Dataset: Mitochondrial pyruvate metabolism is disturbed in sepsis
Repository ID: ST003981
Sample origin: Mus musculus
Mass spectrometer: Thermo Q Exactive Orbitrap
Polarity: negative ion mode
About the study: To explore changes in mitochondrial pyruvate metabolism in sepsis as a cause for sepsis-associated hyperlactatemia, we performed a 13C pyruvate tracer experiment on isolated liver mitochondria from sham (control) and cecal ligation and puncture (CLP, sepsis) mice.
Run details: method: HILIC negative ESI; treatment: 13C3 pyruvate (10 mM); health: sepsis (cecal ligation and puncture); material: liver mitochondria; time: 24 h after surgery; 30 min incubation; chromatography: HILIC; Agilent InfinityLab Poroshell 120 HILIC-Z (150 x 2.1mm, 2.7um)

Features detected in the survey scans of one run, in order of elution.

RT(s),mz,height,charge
658,133.060,5.6e5,-
659,171.986,9.2e5,-
660,169.012,3.9e6,-
660,150.067,1.8e6,-
660,185.043,1.7e6,-
660,136.060,6.7e5,-
661,122.025,4.4e6,-
661,143.991,1.0e6,-
661,72.993,9.9e5,-
662,240.870,5.2e5,-
663,101.024,1.3e7,-
663,141.019,5.1e5,-
666,101.024,1.4e7,-
666,89.043,2.2e6,-
666,91.058,1.3e6,-
666,197.006,1.2e6,-
666,136.052,1.7e6,-
666,169.050,4.9e5,-
668,101.024,1.4e7,-
669,78.959,8.5e5,-
670,345.008,5.2e5,-
671,405.030,8.7e5,-
671,647.063,8.9e5,-
673,162.893,1.1e6,-
673,136.040,8.5e5,-
673,156.895,6.3e5,-
673,194.095,6.1e5,-
673,155.035,5.1e5,-
673,147.030,5.1e5,-
673,212.074,6.8e6,-
673,90.020,1.4e6,-
674,164.895,5.2e5,-
676,293.149,5.6e5,-
677,117.929,2.8e6,-
677,245.113,2.5e6,1
680,234.134,1.5e6,-
681,204.087,1.4e7,-
681,130.944,1.1e7,1
681,188.092,2.0e6,-
681,118.927,7.0e5,-
681,86.061,6.7e5,-
682,155.002,8.1e6,-
682,127.001,1.8e6,-
682,302.232,1.0e6,-
682,88.004,5.8e5,-
683,114.934,1.3e6,-
685,130.051,5.0e5,-
687,205.090,1.2e6,-
688,362.048,1.8e6,1
688,347.037,1.5e6,1
689,87.045,1.3e7,-
689,155.035,5.1e5,-
691,130.944,1.2e7,-
691,147.030,5.0e5,-
693,87.045,1.5e7,-
693,158.046,9.2e5,-
693,300.125,5.7e5,-
696,166.062,5.2e5,-
696,147.030,5.0e5,-
697,166.087,2.5e6,1
697,229.155,1.1e7,1
697,155.002,8.5e6,-
697,99.009,2.7e6,1
697,156.066,1.3e6,-
698,142.051,1.7e6,-
699,160.061,1.2e6,-
699,213.037,6.3e5,-
700,147.030,5.3e5,-
701,203.056,2.5e6,-
701,142.020,1.1e6,-
701,223.019,1.1e6,-
703,232.978,5.3e5,-
705,130.944,1.3e7,-
705,117.056,6.0e6,-
707,184.061,3.4e6,-
707,114.019,7.1e5,-
708,259.129,4.0e6,1
708,390.230,8.3e5,-
710,115.922,7.8e5,-
711,116.921,3.4e6,-
711,214.032,6.9e5,-
711,155.035,6.7e5,-
711,172.957,3.2e6,-
711,211.022,5.9e5,-
712,103.040,1.4e7,-
713,353.159,6.7e5,-
714,89.015,9.4e5,-
714,147.030,4.9e5,-
714,227.040,5.8e5,-
715,183.027,3.5e6,-
715,185.045,9.8e5,-
718,212.074,9.2e6,-
718,352.156,4.9e6,-
718,123.045,6.4e5,-
719,200.165,1.9e6,-
719,147.030,5.8e5,-
719,111.045,5.2e5,-
721,153.055,7.7e5,-
722,150.056,1.0e6,-
722,129.056,6.8e6,1
723,87.009,1.4e7,-
725,105.038,1.5e6,-
725,116.035,1.0e6,-
726,103.031,1.9e6,-
727,186.973,6.8e5,-
728,261.126,2.7e6,1
729,89.015,9.3e5,-
729,155.002,7.3e6,-
729,171.066,2.5e6,-
729,189.076,1.5e6,-
729,195.060,9.9e5,-
734,187.061,3.0e6,1
734,132.923,2.9e6,-
734,234.097,2.4e6,1
734,220.082,1.1e6,-
734,225.037,6.2e5,-
735,130.944,1.2e7,-
735,99.045,1.1e6,-
736,212.074,1.1e7,-
736,100.933,8.6e6,-
736,280.157,6.8e5,-
738,203.075,2.1e6,1
738,147.030,5.5e5,-
738,102.028,3.0e6,-
738,169.050,1.6e6,1
739,101.026,5.0e5,-
741,130.944,1.2e7,-
742,103.040,1.0e7,-
742,147.066,1.7e6,-
742,147.030,5.7e5,-
742,445.979,4.9e5,-
744,715.099,8.0e5,-
745,212.074,1.0e7,-
745,693.117,4.6e6,1
745,428.057,1.8e6,1
746,347.051,1.0e6,-
747,212.074,1.0e7,-
748,130.944,1.1e7,-
748,218.139,7.2e6,-
748,114.092,2.1e6,-
750,212.056,5.0e5,-
751,219.142,8.6e5,-
752,268.094,5.0e5,-
752,154.014,2.6e6,1
753,163.034,6.3e5,-
753,118.041,6.1e5,-
753,147.030,7.0e5,-
754,230.102,4.9e5,-
755,181.050,1.2e6,-
756,212.074,1.1e7,-
756,112.040,5.9e5,-
757,170.082,2.8e6,-
757,210.077,5.7e5,-
758,113.024,4.4e6,-
758,211.065,1.3e6,-
759,138.056,7.9e5,-
761,113.022,7.7e5,-
763,94.980,2.5e6,-
764,212.074,1.2e7,-
764,198.077,8.9e5,-
764,157.050,8.3e5,-
765,147.030,7.2e5,-
765,125.061,1.2e6,-
766,130.944,1.1e7,-
766,144.066,2.3e6,-
767,150.076,1.4e6,-
768,169.048,2.4e6,-
768,186.077,1.4e6,-
771,432.046,1.2e6,-
772,147.030,9.4e5,-
772,212.074,1.3e7,-
772,117.019,4.8e6,-
773,230.175,7.3e5,-
774,304.095,9.4e5,-
774,238.108,8.4e5,-
775,116.928,1.4e7,-
775,212.074,1.2e7,-
775,242.139,2.3e6,-
775,302.159,7.4e5,-
775,259.129,5.3e5,-
778,101.024,1.5e7,-
779,212.074,1.2e7,-
779,379.120,9.3e5,-
779,101.024,1.5e7,-
780,322.042,2.3e6,1
782,88.048,7.9e6,1
783,379.120,1.7e6,-
783,147.030,9.1e5,-
784,212.074,1.3e7,-
786,612.349,8.3e5,-
787,101.024,1.3e7,-
787,117.019,5.3e6,-
789,379.123,2.0e6,-
789,147.030,9.8e5,-
790,117.019,7.1e6,-
791,127.040,3.5e6,-
791,379.150,9.7e5,-
791,147.030,1.0e6,-
793,119.035,3.1e6,-
793,379.121,2.3e6,-
793,759.276,6.8e5,-
793,379.153,5.1e5,-
793,803.239,4.9e5,-
793,116.928,1.4e7,-
793,189.064,1.3e7,2
793,117.019,9.8e6,-
793,161.045,5.1e6,-
793,479.060,2.2e6,1
793,119.026,1.3e6,-
793,167.069,1.2e6,-
793,145.074,4.9e5,-
794,380.132,2.3e6,-
794,781.258,1.1e6,-
794,578.329,1.1e6,-
794,94.786,5.3e5,-
794,321.128,4.9e5,-
795,436.052,6.5e5,-
796,99.009,1.3e6,-
796,611.144,9.0e5,1
797,212.074,1.3e7,-
797,401.116,1.3e7,1
797,379.144,1.5e6,1
800,103.004,3.4e6,1
801,147.030,1.8e6,-
803,146.046,9.7e5,-
804,116.928,1.4e7,-
805,423.098,8.4e5,-
805,126.019,7.5e5,-
806,133.014,6.9e6,-
806,247.056,9.1e5,-
807,141.017,1.4e7,-
807,115.040,1.3e7,-
807,112.985,1.2e7,-
807,120.029,9.0e6,-
807,212.074,1.4e7,-
807,121.033,1.2e7,-
808,133.014,8.6e6,-
808,362.048,8.4e5,1
809,116.928,1.5e7,-
809,261.071,1.1e6,-
810,212.074,1.4e7,-
810,226.108,1.2e6,-
810,190.054,1.1e6,-
810,212.910,6.6e5,-
810,192.061,5.2e5,-
812,130.944,8.5e6,-
812,275.087,5.3e5,-
813,133.014,1.3e7,-
814,141.017,1.5e7,-
816,191.019,1.4e6,-
816,116.928,1.4e7,-
816,130.944,8.2e6,-
816,417.081,5.7e6,1
816,629.134,1.1e6,1
817,323.026,1.2e6,-
821,116.928,1.4e7,-
821,228.196,5.9e5,-
822,137.027,8.7e6,-
822,136.024,6.4e6,-
824,212.074,1.4e7,-
824,143.071,4.6e6,-
824,433.054,2.6e6,1
824,191.092,1.3e6,-
824,179.035,1.3e6,1
824,217.002,9.5e5,-
824,136.024,9.8e6,-
824,479.060,1.0e6,1
824,274.165,8.6e5,-
825,141.017,1.5e7,-
825,137.027,1.3e7,-
825,118.050,1.6e6,-
828,212.074,1.4e7,-
828,136.024,1.4e7,-
829,136.051,4.5e6,-
829,161.082,1.3e6,-
830,134.045,9.9e5,-
831,587.029,1.8e6,-
832,147.030,1.4e7,-
833,147.030,1.4e7,-
833,119.017,1.5e6,-
834,90.019,1.4e7,-
834,135.021,8.0e6,-
834,129.019,6.3e6,-
834,134.017,4.5e6,-
834,118.014,1.1e6,-
834,182.082,9.1e5,-
834,232.938,7.5e5,-
835,117.010,5.4e5,-
836,209.076,8.6e5,-
836,152.046,1.4e7,-
836,628.055,1.1e6,-
837,141.017,1.5e7,-
837,116.928,1.3e7,-
837,158.082,2.7e6,-
839,147.030,1.5e7,-
839,137.027,1.6e7,-
839,351.054,6.5e5,-
839,166.051,5.2e5,-
840,134.036,6.7e6,-
840,135.018,6.3e5,-
841,137.027,1.6e7,-
841,89.043,1.7e6,-
841,535.036,1.1e6,-
841,150.040,6.8e6,-
841,252.123,6.2e5,-
841,167.065,6.1e5,-
842,132.029,1.3e6,-
844,129.019,9.0e6,-
844,130.944,7.7e6,-
844,137.027,1.1e7,-
844,202.108,7.2e6,-
845,174.040,5.5e5,-
846,90.019,1.4e7,-
846,137.027,9.7e6,-
846,136.024,7.4e6,-
847,150.040,1.1e7,1
847,129.019,9.5e6,1
847,161.045,5.8e6,-
847,197.043,2.4e6,1
847,85.029,2.2e6,-
847,169.012,9.1e5,-
847,163.025,6.8e5,-
847,154.051,6.5e5,-
847,172.022,5.9e5,-
847,215.184,8.1e5,-
848,202.108,9.5e6,-
849,147.020,5.0e5,-
850,212.074,1.5e7,-
850,202.108,1.2e7,-
850,254.102,2.1e6,-
853,202.108,1.2e7,-
853,130.944,8.4e6,-
853,147.012,1.2e6,-
853,129.092,9.6e5,-
853,142.020,8.4e5,-
853,130.087,6.4e5,-
854,131.035,6.2e6,-
856,99.009,1.8e6,-
857,588.074,6.2e5,-
858,341.242,1.3e6,-
858,172.957,3.0e6,-
858,154.947,5.8e5,-
858,182.118,5.7e5,-
859,149.009,8.1e5,-
859,101.024,1.5e7,-
859,131.071,1.3e6,-
859,203.056,8.2e5,-
859,256.118,7.8e5,1
859,186.973,7.5e5,-
859,115.050,6.5e5,-
860,96.960,7.2e6,-
860,135.030,5.3e5,-
861,286.164,7.0e5,-
862,148.024,1.8e6,-
862,149.027,1.5e6,-
863,150.031,2.2e6,-
863,102.028,1.1e6,-
863,147.021,2.9e6,-
863,118.998,1.1e6,-
863,270.133,6.2e5,-
864,260.149,5.0e5,-
865,166.996,2.6e6,-
867,116.928,1.4e7,-
867,299.920,5.3e5,-
868,244.938,1.2e6,-
868,193.027,5.4e5,-
869,200.949,5.7e5,-
871,346.053,1.7e6,-
871,276.964,5.1e5,-
871,242.175,5.8e5,-
873,201.076,9.4e5,-
874,173.081,4.7e6,-
874,124.040,6.4e5,-
877,101.024,1.2e7,-
877,97.066,6.1e5,-
878,116.928,1.4e7,-
878,214.181,5.8e6,-
878,147.030,2.5e6,-
878,183.060,1.6e6,-
878,165.050,6.1e5,-
880,141.056,2.5e6,1
880,147.030,2.0e6,-
880,181.040,5.1e5,-
880,155.071,1.2e7,-
881,116.928,1.2e7,-
881,90.995,1.1e6,-
882,558.064,1.5e7,1
882,580.046,9.7e5,-
882,181.040,7.1e5,-
884,175.097,9.1e6,-
884,147.057,3.6e6,1
884,147.030,1.7e6,-
884,156.066,9.7e5,-
884,88.988,9.9e6,-
884,181.041,8.4e5,-
885,116.928,1.3e7,-
885,151.070,2.3e6,-
885,153.055,1.2e6,-
885,149.064,2.4e6,-
885,150.067,2.2e6,-
